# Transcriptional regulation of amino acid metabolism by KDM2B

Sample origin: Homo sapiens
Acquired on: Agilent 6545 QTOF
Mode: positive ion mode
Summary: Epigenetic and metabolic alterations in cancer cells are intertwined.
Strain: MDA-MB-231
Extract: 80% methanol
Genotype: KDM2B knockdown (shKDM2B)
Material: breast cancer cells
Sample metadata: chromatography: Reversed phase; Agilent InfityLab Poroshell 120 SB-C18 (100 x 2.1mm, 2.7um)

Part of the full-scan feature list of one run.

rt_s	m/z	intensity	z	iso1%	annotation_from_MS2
125	308.0807	1.0e7	2	23
125	212.0527	7.0e6	1	8	C7H11NNaO5+
125	401.1158	3.4e6	1	16
125	172.0600	2.3e6	-	-
125	635.1399	1.7e6	1	25
126	190.0709	2.5e7	1	9
126	230.1859	7.2e6	1	10
126	245.0761	5.1e6	1	11
126	235.1284	3.9e6	1	10
127	219.1335	1.2e7	1	10	C9H19N2O4+
127	113.0347	6.1e6	-	-	C4H5N2O2+
128	210.0425	1.9e6	1	7	C6H12NO5S+
131	322.0765	1.1e7	1	13	C11H16NO10+
131	437.1324	1.9e6	1	14
134	260.1959	3.7e6	1	15	C12H26N3O3+
134	320.0904	2.1e6	1	13
135	182.0806	2.6e8	1	10	C9H11NO3 [M+H]+
135	165.0546	2.6e7	1	10
135	136.0756	2.3e7	1	9	C8H10NO+
135	363.1545	1.0e7	1	20
135	123.0440	8.0e6	1	8
135	204.0628	6.9e6	1	10
135	119.0491	4.0e6	-	-
135	147.0437	3.4e6	1	10	C9H7O2+
135	91.0546	2.3e6	1	8
135	95.0494	2.1e6	-	-
137	344.1330	3.0e6	1	17
138	296.0724	4.6e6	1	10
138	401.1234	3.5e6	1	15
138	201.0652	3.0e6	2	14
138	385.1274	8.3e6	1	14	S-adenosylhomocysteine, C14H20N6O5S [M+H]+
138	193.0677	4.3e6	2	13
140	322.1060	4.2e6	1	10
140	388.1087	7.4e6	2	32
140	338.1009	6.4e6	1	12	C11H20N3O7S+
142	132.0653	3.6e6	-	-
149	247.1283	1.7e6	1	11	C10H19N2O5+
151	263.1954	5.3e6	1	14	C12H27N2O4+
151	154.0834	4.8e6	1	7
152	132.1018	5.7e8	1	6
152	86.0969	1.0e8	1	6
155	218.1385	1.5e7	1	12
159	198.0870	6.4e6	1	8	C8H12N3O3+
159	233.1491	1.6e6	1	12
162	154.0833	3.7e6	1	7
162	132.1018	6.1e8	1	6
162	86.0969	6.5e7	1	6
162	268.1034	5.5e6	1	9
162	263.1955	5.0e6	1	15	C12H27N2O4+
166	380.1111	4.8e6	1	13
174	322.1059	2.7e6	1	12
174	146.0809	1.8e6	-	-
174	261.1438	1.6e6	1	11
175	86.0605	1.8e6	-	-
176	284.0982	4.0e6	1	12	C10H14N5O5+
177	137.0457	2.1e7	1	5
177	269.0875	2.0e7	1	11	C10H12N4O5 [M+H]+
177	314.1453	2.9e6	1	13
180	294.1544	5.6e6	1	14
188	194.0479	3.8e6	1	6	C6H12NO4S+
188	261.1438	2.3e6	-	-
195	203.1389	3.4e6	1	10
207	100.1124	1.7e6	-	-	C6H14N+
212	162.0580	2.0e6	-	-
219	144.0476	2.0e6	-	-
230	247.1282	2.0e6	1	12
237	166.0859	6.5e8	1	10
237	131.0491	3.5e6	-	-
237	149.0596	3.0e6	1	10
237	107.0493	2.6e6	1	6
237	95.0495	1.7e6	-	-
238	120.0809	1.6e8	1	9	C8H10N+
238	103.0545	1.5e7	1	10
238	331.1641	1.4e7	1	18	C18H23N2O4+
238	188.0678	2.9e6	1	11
247	434.1227	1.8e6	1	17	C16H24N3O9S+
249	376.5668	2.7e6	3	65
251	328.1384	4.7e6	1	17
255	219.1335	4.6e6	1	10	Serylleucine, C9H18N2O4 [M+H]+
256	232.1538	3.6e7	1	12	C11H22NO4+
256	246.1446	4.6e6	-	-
263	260.1600	2.2e6	1	10	C11H22N3O4+
267	237.1228	3.5e6	1	11
269	203.1389	1.2e7	1	10
270	159.1126	1.6e6	1	8	C7H15N2O2+
272	220.1176	1.4e8	1	10
272	265.1753	4.2e6	1	14
272	246.1136	2.4e6	1	9
272	242.0994	1.9e6	1	9
272	202.1070	1.6e6	-	-	C9H16NO4+
272	291.1716	3.5e6	1	12
272	100.0760	1.7e6	-	-
274	163.9763	5.0e6	-	-
275	233.1491	5.0e6	1	11
277	247.1282	5.2e6	1	11
279	261.1438	8.2e6	1	13
279	195.1221	2.4e6	1	9
279	243.1333	1.6e6	1	12
293	235.1105	1.8e6	1	11	C9H19N2O3S+
300	152.1278	2.4e6	-	-
300	135.1014	1.6e6	-	-
302	253.1175	2.9e6	1	12	Ser-phe, C12H16N2O4 [M+H]+
304	280.1284	2.7e6	1	13	C13H18N3O4+
311	205.0966	1.3e8	1	12
311	188.0703	4.3e7	1	12
311	409.1867	5.8e6	1	25	C22H25N4O4+
312	146.1172	3.0e6	-	-
320	237.1227	3.9e6	1	13	C12H17N2O3+
320	274.1753	1.7e6	1	13
324	208.0632	4.8e6	1	8
324	222.0787	2.0e6	1	8
324	253.1213	2.0e6	1	9
324	144.0654	1.9e6	-	-
325	267.1337	3.7e6	1	14	H-Thr-Phe-OH, C13H18N2O4 [M+H]+
326	314.0913	4.2e6	1	11
326	281.1126	2.4e6	1	14	Asp-Phe, C13H16N2O5 [M+H]+
326	296.0805	1.6e6	1	10
327	298.0961	2.0e7	1	12	5'-methylthioadenosine, C11H15N5O3S [M+H]+
329	135.1014	2.6e6	-	-
330	295.1285	7.0e6	-	-
337	377.1844	1.9e6	1	15
338	393.1797	1.7e6	1	17	C15H29N4O6S+
339	246.1693	3.4e6	1	12
340	261.1439	3.3e6	-	-	gamma-Glutamylleucine, C11H20N2O5 [M+H]+
343	231.1698	7.9e6	1	13	C11H23N2O3+
352	130.1588	2.8e6	1	8
352	180.1015	2.7e6	-	-
354	115.0754	3.5e7	1	7
354	132.1017	3.6e6	-	-
354	97.0651	3.1e6	1	7
357	261.1439	4.8e6	1	12	gamma-Glutamylleucine, C11H20N2O5 [M+H]+
361	114.0915	7.6e6	-	-	C6H12NO+
362	180.0653	2.4e6	-	-	C9H10NO3+
364	335.1050	3.0e6	1	16
372	338.1701	1.6e6	1	18
377	653.3056	1.9e6	2	63
378	442.1465	2.9e6	1	21	folic acid, C19H19N7O6 [M+H]+
378	300.2012	2.2e6	1	13	C12H26O7 [M+NH4]+
380	275.1594	4.9e6	1	12	C12H23N2O5+
382	454.2475	1.0e7	2	48
385	234.1331	2.9e7	1	11	C10H20NO5+
385	305.1871	2.3e6	-	-
391	196.0027	5.3e6	1	4
391	265.1539	6.2e6	1	14
396	251.6647	1.7e6	2	24
398	392.1807	1.6e6	1	21
401	194.0807	5.9e6	1	11	C10H11NO3 [M+H]+
401	239.1381	3.0e6	1	13	C12H19N2O3+
407	318.1906	1.7e6	-	-
411	245.1857	3.2e6	1	14
414	344.2269	6.5e6	1	15
414	329.1493	3.4e6	1	19
419	149.1171	3.1e6	1	8
421	113.0963	2.5e6	-	-
429	302.2066	2.0e6	1	15
430	301.1865	3.6e6	2	29
435	245.1859	1.3e7	1	14
446	388.2540	1.0e7	1	17	C16H34O9 [M+NH4]+
454	950.2902	2.6e6	1	10
454	950.4916	2.2e6	1	4
454	950.0889	2.0e6	1	26
454	792.0755	1.9e6	3	72
454	950.6906	1.7e6	-	-
458	279.1697	1.6e6	1	18	C15H23N2O3+
460	953.0902	1.9e6	-	-
460	953.2915	1.8e6	-	-
465	646.6252	4.3e6	-	-
465	565.9228	4.1e6	-	-
465	646.7693	4.1e6	-	-
465	646.4833	3.6e6	1	4
465	754.2293	3.4e6	1	3
465	904.6707	3.2e6	1	20
465	905.0735	3.1e6	-	-
465	646.9129	3.0e6	-	-
465	566.1747	3.0e6	-	-
465	754.0624	2.5e6	3	125
465	1130.8379	2.1e6	1	16
465	754.5637	1.9e6	-	-
465	565.6733	1.6e6	-	-
466	948.0877	4.3e6	1	10
466	948.2862	3.9e6	1	4
466	904.8724	3.8e6	1	7
466	566.0498	3.5e6	-	-
466	565.7982	3.4e6	2	43
466	677.4947	3.4e6	-	-
466	790.2411	3.3e6	3	71
466	592.9329	3.1e6	-	-
466	948.4869	2.9e6	-	-
466	593.0588	2.9e6	-	-
466	677.6371	2.9e6	-	-
466	790.0745	2.7e6	3	117
466	677.3505	2.4e6	1	5
466	905.2736	2.2e6	-	-
466	592.8069	2.2e6	2	56
466	593.1830	2.0e6	-	-
466	677.7793	2.0e6	-	-
466	947.8874	3.4e6	1	30
467	394.1964	3.0e6	1	19
469	335.1053	6.3e7	1	17	Penicillin G, C16H18N2O4S [M+H]+
474	432.2805	1.0e7	1	20
